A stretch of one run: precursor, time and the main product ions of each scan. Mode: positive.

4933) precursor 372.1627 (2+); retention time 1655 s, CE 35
217.0236   118 / 245.0340   272 / 354.3448   196
363.2350   999 / 398.3097   31 / 499.3098   711
500.3888   49 / 596.2672   63

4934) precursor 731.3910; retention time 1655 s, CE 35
339.3694   38 / 357.4020   57 / 474.3234   37
546.2306   38 / 547.3879   140 / 564.3949   66
565.2697   57 / 582.3392   142 / 600.3577   214
608.9394   45 / 658.0828   55 / 673.6490   93
677.9754   66 / 682.7708   52 / 695.2353   42
696.4304   73 / 713.4554   999 / 714.5101   127

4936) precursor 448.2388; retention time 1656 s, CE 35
195.0880   47 / 212.0339   34 / 230.1666   509
317.1912   170 / 327.4081   39 / 328.2728   88
412.2021   42 / 413.2499   67 / 429.2247   46
430.2851   999 / 431.3684   84

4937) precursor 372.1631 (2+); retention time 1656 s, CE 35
217.0827   141 / 244.9867   335 / 345.4189   50
354.4156   175 / 363.2146   999 / 363.8180   88
499.3313   825 / 500.4617   47 / 596.4135   73

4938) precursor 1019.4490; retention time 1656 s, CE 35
429.2088   44 / 447.2461   578 / 548.3699   44
555.3608   121 / 573.2860   142 / 635.2807   56
735.3620   48 / 753.4674   50 / 797.5900   55
815.4775   42 / 818.4441   45 / 833.4564   999
836.5082   203 / 854.3844   163 / 872.5341   242
965.6593   61 / 983.4873   334 / 1001.4517   281

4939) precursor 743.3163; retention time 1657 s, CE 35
239.1528   41 / 352.2742   64 / 368.1965   40
398.3957   92 / 438.0747   55 / 446.2921   45
465.6662   43 / 481.3868   61 / 483.3587   369
499.2692   105 / 509.5667   53 / 568.3815   150
578.3442   99 / 596.3721   999 / 628.4008   157
681.6675   42 / 725.3918   132 / 726.3423   87

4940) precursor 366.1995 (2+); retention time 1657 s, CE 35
229.0749   51 / 251.1648   43 / 302.0486   53
307.7286   42 / 334.0861   49 / 339.6915   54
348.4685   300 / 349.3459   82 / 354.6003   60
357.2410   999 / 396.8443   42 / 405.8615   56
444.2779   60 / 474.3745   35 / 481.4135   52
582.2701   168

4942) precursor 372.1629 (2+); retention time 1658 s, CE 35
217.0572   129 / 245.0813   366 / 333.4041   38
345.3379   45 / 354.3330   201 / 363.2121   999
499.2888   832 / 500.3997   55 / 596.4247   82

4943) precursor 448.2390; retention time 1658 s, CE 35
194.9417   55 / 230.0558   614 / 317.1019   146
328.1553   71 / 412.1834   48 / 413.2718   56
430.2299   999 / 431.2669   74

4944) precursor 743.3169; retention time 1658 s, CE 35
239.1667   35 / 352.4193   57 / 398.3459   64
437.3189   38 / 455.3312   44 / 465.3141   91
481.3527   35 / 483.2936   278 / 499.3649   142
568.4397   198 / 578.3748   71 / 596.4197   999
610.3819   69 / 628.4143   59 / 725.4824   229
726.3980   87

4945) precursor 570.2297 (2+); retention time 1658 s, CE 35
495.9409   40 / 512.5319   165 / 521.5099   999
561.3226   91 / 561.9479   37 / 734.1021   37

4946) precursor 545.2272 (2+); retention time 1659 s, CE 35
243.2014   105 / 346.2795   50 / 413.1352   132
444.0109   74 / 487.6245   87 / 488.4012   44
496.5150   999 / 518.3292   50 / 527.5142   95
536.5338   161 / 646.4240   204 / 647.4794   48
719.2950   74 / 749.3817   53 / 750.5445   51
844.6458   48 / 847.4869   196 / 848.4716   76

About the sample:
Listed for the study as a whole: food metagenome, blank sample
MS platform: LTQ-FT (Thermo Fisher Scientific)
Run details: food: Cheeses (processed); organism: food metagenome
Title: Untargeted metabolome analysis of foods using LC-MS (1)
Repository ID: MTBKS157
